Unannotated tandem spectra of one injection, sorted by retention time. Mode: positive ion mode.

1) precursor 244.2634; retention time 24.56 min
strong (>30%): 244.2636
medium (5-30%): 121.1046 149.0343 179.0683 180.0889 185.0782 203.1303 212.9238 226.1834 232.9594

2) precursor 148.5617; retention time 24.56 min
strong (>30%): 105.9530 110.0389 110.9774 118.9761 123.9641 128.0258 130.0041 132.0003 137.0544 146.1115

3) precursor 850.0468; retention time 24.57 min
strong (>30%): 201.1119 807.9904 809.0012 850.0354
medium (5-30%): 164.9572 437.2485 642.7483 764.1507 782.8259 799.1500

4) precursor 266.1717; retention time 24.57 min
strong (>30%): 102.9784 116.9611 138.9950 157.0003 212.9238 230.9304 266.1686
medium (5-30%): 98.9803 139.9879 200.9230

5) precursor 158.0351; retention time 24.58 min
strong (>30%): 98.0212 106.9601 106.9911 115.9711 133.9815 135.0008 136.9739 143.9849
medium (5-30%): 95.0342 124.9754

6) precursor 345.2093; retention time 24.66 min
strong (>30%): 115.0700 174.1062 194.9145 265.0774 266.2019 312.9294 317.2284 321.8920 326.9059 332.9557

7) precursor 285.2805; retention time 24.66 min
strong (>30%): 136.9335 190.1085 194.1352 198.9298 219.9150 242.1380 244.0695 251.1439 255.9373 260.1408

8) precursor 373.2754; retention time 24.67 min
strong (>30%): 149.1291 204.8117 290.9951 328.8935 353.2030 355.2583
medium (5-30%): 233.1690 309.9012 326.1406 355.2314

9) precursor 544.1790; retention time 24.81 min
strong (>30%): 480.4744 481.0107 498.4947 507.4880 508.0072 508.1504 508.5009 544.1830
medium (5-30%): 221.1197 457.3026

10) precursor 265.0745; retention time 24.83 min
strong (>30%): 138.1355 148.1932 154.9848 165.0442 174.9862 199.0588 233.0840 241.0932 262.9481 263.1248

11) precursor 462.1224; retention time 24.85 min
strong (>30%): 70.0694 182.0509 250.1065 250.1301 286.1984 314.8423 329.8715 390.8655 437.9185
medium (5-30%): 426.6651

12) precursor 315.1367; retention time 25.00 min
strong (>30%): 156.0901 183.0468 212.0947 237.9203 261.9139 278.9036 290.9168 294.9227 297.1270 301.9201

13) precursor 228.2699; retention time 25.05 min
strong (>30%): 184.9696 228.2682
medium (5-30%): 132.9569 153.9633 159.9719 173.9250 174.9805 191.9414 201.9841 205.9355

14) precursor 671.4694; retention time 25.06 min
strong (>30%): 60.9123 171.1201 186.1307 366.0648 496.7234 545.0145 561.7883 581.7862 642.1589 671.4734

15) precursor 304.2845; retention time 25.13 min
strong (>30%): 256.2625 304.2837
medium (5-30%): 176.9752 185.9071 189.0408 192.9603 235.9647 243.8893 266.8966 286.2820

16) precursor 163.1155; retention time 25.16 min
strong (>30%): 88.9492 128.0515 131.0516 133.9804 135.0077 137.0526 138.9828 140.0585 143.9945 160.0701

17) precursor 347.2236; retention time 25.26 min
strong (>30%): 153.0714 161.1359 216.8909 261.9427 319.1077 321.9129 333.9173 339.3862 341.9627 347.2210

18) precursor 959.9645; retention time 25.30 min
strong (>30%): 959.9639
medium (5-30%): 277.1546 419.4953 438.9968 479.2679 618.8379 792.6151 893.2836 905.0597 957.9607

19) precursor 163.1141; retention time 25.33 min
strong (>30%): 115.0679 116.9719 117.0042 127.9674 128.0503 133.9779 137.0518 149.0587 151.0634 159.0103

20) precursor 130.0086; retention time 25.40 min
strong (>30%): 107.0042 113.9634 120.0412 120.9142 127.0220

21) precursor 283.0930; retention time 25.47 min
strong (>30%): 150.9753 152.1136 193.9495 215.9521 260.9200 261.9816 268.2682 270.9170 271.1265 281.0967

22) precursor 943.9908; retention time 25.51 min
strong (>30%): 943.9958
medium (5-30%): 129.1306 309.1066 383.2757 681.6685 742.6954 756.3376 797.4417 835.5934 868.4318

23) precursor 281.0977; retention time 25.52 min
strong (>30%): 140.9918 221.0722 256.1056 267.9401 281.0954
medium (5-30%): 175.9738 176.9353 211.8862 266.9775 279.1010

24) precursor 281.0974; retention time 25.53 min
strong (>30%): 145.0198 194.9086 205.9027 228.0685 230.9181 238.9259 250.2712 260.9182 269.9140 281.0951

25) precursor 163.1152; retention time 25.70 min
strong (>30%): 66.9555 92.0246 109.0170 110.0398 116.9782 128.0501 137.0554 143.9729 148.0551 151.0631

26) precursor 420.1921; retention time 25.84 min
strong (>30%): 345.1459 420.1903
medium (5-30%): 234.0926 290.1675 315.1523 327.1067 328.1151 359.1619 378.3707 396.0357

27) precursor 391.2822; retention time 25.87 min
strong (>30%): 159.1205 355.2626 366.8638 371.2526 373.2628
medium (5-30%): 157.0977 162.1395 173.1470 338.9248 369.7105

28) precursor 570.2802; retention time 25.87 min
strong (>30%): 173.0188 184.0759 197.1442 343.8111 365.1899 385.2719 417.1766 440.3430 491.8775 562.8061

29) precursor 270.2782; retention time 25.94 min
strong (>30%): 270.2783
medium (5-30%): 136.0099 144.1209 190.9042 224.1338 226.9408 234.1109 239.9488 248.1712 253.7689

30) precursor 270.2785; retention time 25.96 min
strong (>30%): 187.1153 270.2753
medium (5-30%): 135.0331 159.9493 176.9115 201.0780 212.9150 214.1499 216.9437 233.9011

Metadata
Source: Mus musculus
MS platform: maXis
Material: brain
Title: Autism MIA mouse model 20140808
MassIVE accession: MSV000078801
